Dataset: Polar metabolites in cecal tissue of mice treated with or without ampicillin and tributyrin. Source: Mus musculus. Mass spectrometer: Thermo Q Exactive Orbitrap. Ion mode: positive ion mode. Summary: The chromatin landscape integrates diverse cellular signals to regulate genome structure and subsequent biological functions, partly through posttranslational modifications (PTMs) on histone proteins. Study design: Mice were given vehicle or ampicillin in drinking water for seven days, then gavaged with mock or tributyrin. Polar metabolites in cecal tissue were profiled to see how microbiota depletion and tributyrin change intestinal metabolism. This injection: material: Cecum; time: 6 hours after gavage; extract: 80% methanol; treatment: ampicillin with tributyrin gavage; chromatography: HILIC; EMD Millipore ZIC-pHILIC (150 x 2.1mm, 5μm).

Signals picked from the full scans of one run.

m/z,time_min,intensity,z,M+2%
621.310,2.05,2.3e7,1,8
577.519,2.05,2.2e7,1,9
638.337,2.05,2.1e7,1,8
531.274,2.05,1.5e7,1,8
663.453,2.05,8.3e6,1,11
601.519,2.05,3.7e6,-,-
670.468,2.05,3.5e6,1,-
698.499,2.05,2.3e6,1,15
549.488,2.05,2.2e6,1,-
670.309,2.05,2.0e6,1,-
706.598,2.05,1.7e6,1,-
652.552,2.05,1.4e6,1,-
795.628,2.05,1.4e6,-,-
653.441,2.05,1.2e6,-,-
708.613,2.05,1.1e6,1,-
742.635,2.05,1.1e6,1,-
654.567,2.05,1.0e6,1,-
713.609,2.05,9.8e5,-,-
844.644,2.05,9.4e5,1,-
615.499,2.05,7.8e5,-,-
391.284,2.07,1.0e6,1,-
654.332,2.08,6.8e7,1,8
548.301,2.08,8.4e6,1,7
662.571,2.08,4.5e6,1,14
634.540,2.08,4.1e6,1,-
714.605,2.08,4.0e6,1,9
538.520,2.08,4.0e6,1,-
636.556,2.08,3.7e6,1,-
520.509,2.08,3.7e6,1,-
680.582,2.08,3.6e6,1,-
812.654,2.08,3.0e6,1,-
610.541,2.08,2.6e6,1,-
674.462,2.08,2.0e6,1,-
599.286,2.08,1.8e6,1,-
638.572,2.08,1.7e6,1,-
458.420,2.08,1.6e6,1,-
658.541,2.08,1.4e6,1,-
704.582,2.08,1.4e6,-,-
682.597,2.08,1.3e6,1,-
660.555,2.08,1.2e6,1,-
518.493,2.08,1.2e6,-,-
628.550,2.08,1.2e6,-,-
653.283,2.08,1.2e6,-,-
536.504,2.08,1.1e6,-,-
617.514,2.08,1.1e6,1,-
449.303,2.08,1.1e6,-,-
551.504,2.08,1.1e6,1,-
586.541,2.08,9.8e5,1,-
678.566,2.08,9.7e5,-,-
629.552,2.08,9.1e5,-,-
584.473,2.08,9.0e5,-,-
548.504,2.08,8.8e5,-,-
633.507,2.08,8.7e5,1,-
612.557,2.08,8.5e5,1,-
338.342,2.10,5.3e6,1,-
226.180,2.10,2.6e6,1,-
244.191,2.10,1.4e6,1,-
686.573,2.10,5.6e6,1,14
590.426,2.10,4.5e6,1,9
634.452,2.10,4.2e6,1,-
546.400,2.10,3.8e6,1,-
678.479,2.10,3.7e6,1,101
502.374,2.10,3.4e6,1,-
722.508,2.10,3.0e6,1,-
593.276,2.10,2.7e6,1,-
458.347,2.10,1.6e6,1,-
685.578,2.10,1.2e6,-,-
393.286,2.13,1.7e7,1,3
376.259,2.13,2.8e6,1,3
119.085,2.13,2.8e6,1,-
355.284,2.13,2.1e6,1,-
422.348,2.13,1.2e6,1,-
376.342,2.13,9.2e5,1,-
450.379,2.13,1.6e6,1,-
854.574,2.13,1.0e6,1,-
770.502,2.13,8.9e5,1,-
822.635,2.13,8.5e5,1,-
415.211,2.16,2.8e7,1,4
432.238,2.16,1.5e7,1,4
390.321,2.16,3.1e6,1,3
373.295,2.16,1.9e6,1,3
281.138,2.16,1.7e6,1,-
135.080,2.16,1.0e6,1,-
331.284,2.16,9.6e5,1,-
348.311,2.16,7.9e5,1,4
790.574,2.16,2.4e6,-,-
793.593,2.16,2.2e6,-,-
820.620,2.16,1.5e6,-,-
862.631,2.16,1.3e6,1,-
860.614,2.16,9.2e5,1,-
765.561,2.16,8.5e5,-,-
846.442,2.16,8.4e5,-,-
767.577,2.19,3.4e6,-,-
818.605,2.19,1.9e6,1,-
790.537,2.19,1.2e6,1,-
840.642,2.19,1.1e6,-,-
858.599,2.19,1.1e6,-,-
794.604,2.22,7.7e6,1,-
766.535,2.22,3.5e6,1,-
830.569,2.22,3.2e6,1,-
776.557,2.22,2.5e6,1,-
774.541,2.22,2.4e6,1,-
792.552,2.22,2.4e6,-,-
791.577,2.22,1.3e6,-,-
822.599,2.22,1.1e6,-,-
864.645,2.22,1.0e6,1,-
834.600,2.25,1.6e7,1,-
836.614,2.25,9.2e6,1,-
766.574,2.25,8.0e6,-,-
750.542,2.25,7.0e6,1,-
832.584,2.25,5.9e6,1,-
838.630,2.25,5.6e6,1,-
748.527,2.25,5.6e6,1,-
752.558,2.25,4.7e6,1,-
743.577,2.25,2.3e6,-,-
794.567,2.25,1.3e6,1,-
805.557,2.25,1.1e6,-,-
740.557,2.25,9.2e5,-,-
782.568,2.28,1.2e8,1,-
810.599,2.28,7.6e7,1,22
808.584,2.28,4.0e7,1,-
806.569,2.28,3.0e7,1,-
780.553,2.28,1.9e7,1,-
768.589,2.28,7.4e6,1,-
724.527,2.28,6.8e6,1,-
768.552,2.28,6.2e6,1,-
792.589,2.28,5.2e6,-,-
770.604,2.28,4.7e6,1,-
796.583,2.28,2.6e6,1,-
772.619,2.28,2.3e6,1,18
764.558,2.28,1.8e6,-,-
778.573,2.28,1.3e6,-,-
793.556,2.28,1.2e6,-,-
741.526,2.28,8.6e5,-,-
729.561,2.28,7.7e5,-,-
758.569,2.31,2.4e8,1,-
786.599,2.31,1.1e8,1,24
784.583,2.31,9.3e7,1,-
756.553,2.31,2.6e7,1,-
744.589,2.31,8.9e6,1,-
813.617,2.31,6.2e6,1,20
746.604,2.31,5.8e6,-,-
742.574,2.31,4.8e6,-,-
754.537,2.31,3.5e6,1,-
804.554,2.31,2.3e6,-,-
764.521,2.31,2.1e6,1,-
778.537,2.31,1.5e6,-,-
798.598,2.31,1.0e6,1,-
748.612,2.31,8.3e5,-,-
760.583,2.34,1.6e8,1,11
732.553,2.34,3.5e7,1,-
730.538,2.34,9.8e6,-,-
772.584,2.34,5.6e6,1,-
774.598,2.34,2.6e6,1,-
716.558,2.34,1.1e6,-,-
703.546,2.34,1.0e6,1,-
727.546,2.34,9.0e5,-,-
744.553,2.37,8.7e6,1,-
747.608,2.37,2.6e6,-,-
740.522,2.37,2.2e6,-,-
728.558,2.37,1.9e6,-,-
754.572,2.37,1.2e6,-,-
717.525,2.37,8.3e5,-,-
731.541,2.40,4.5e6,-,-
704.523,2.40,2.0e6,-,-
726.542,2.40,1.9e6,-,-
718.537,2.40,1.9e6,-,-
718.574,2.40,1.8e6,-,-
228.196,2.42,4.0e6,1,1
163.133,2.42,9.8e5,1,-
734.566,2.43,7.6e6,1,11
702.542,2.43,2.3e6,-,-
700.527,2.43,1.2e6,-,-
720.552,2.43,8.3e5,1,-
706.537,2.46,3.1e6,1,11
716.522,2.46,1.8e6,-,-
608.385,2.46,1.1e6,1,-
730.571,2.46,9.9e5,1,-
719.541,2.46,8.5e5,-,-
564.359,2.49,1.6e6,1,-
627.534,2.52,2.3e6,1,20
520.332,2.52,2.2e6,1,-
599.503,2.52,1.2e6,-,-
193.144,2.54,1.0e6,1,-
476.306,2.55,3.4e6,1,-
836.543,2.55,2.2e6,1,-
603.534,2.55,1.3e6,1,-
678.471,2.55,9.2e5,1,-
432.280,2.57,8.5e5,1,-
811.665,2.58,4.4e6,1,-
650.439,2.58,2.1e6,1,-
788.546,2.58,1.8e6,1,-
812.545,2.58,1.7e6,1,-
575.503,2.58,1.3e6,1,-
785.650,2.58,8.4e5,-,-
838.557,2.58,8.0e5,1,-
809.648,2.58,7.9e5,-,-
388.254,2.60,1.6e6,1,3
172.133,2.60,1.0e6,1,-
813.683,2.61,3.8e6,1,-
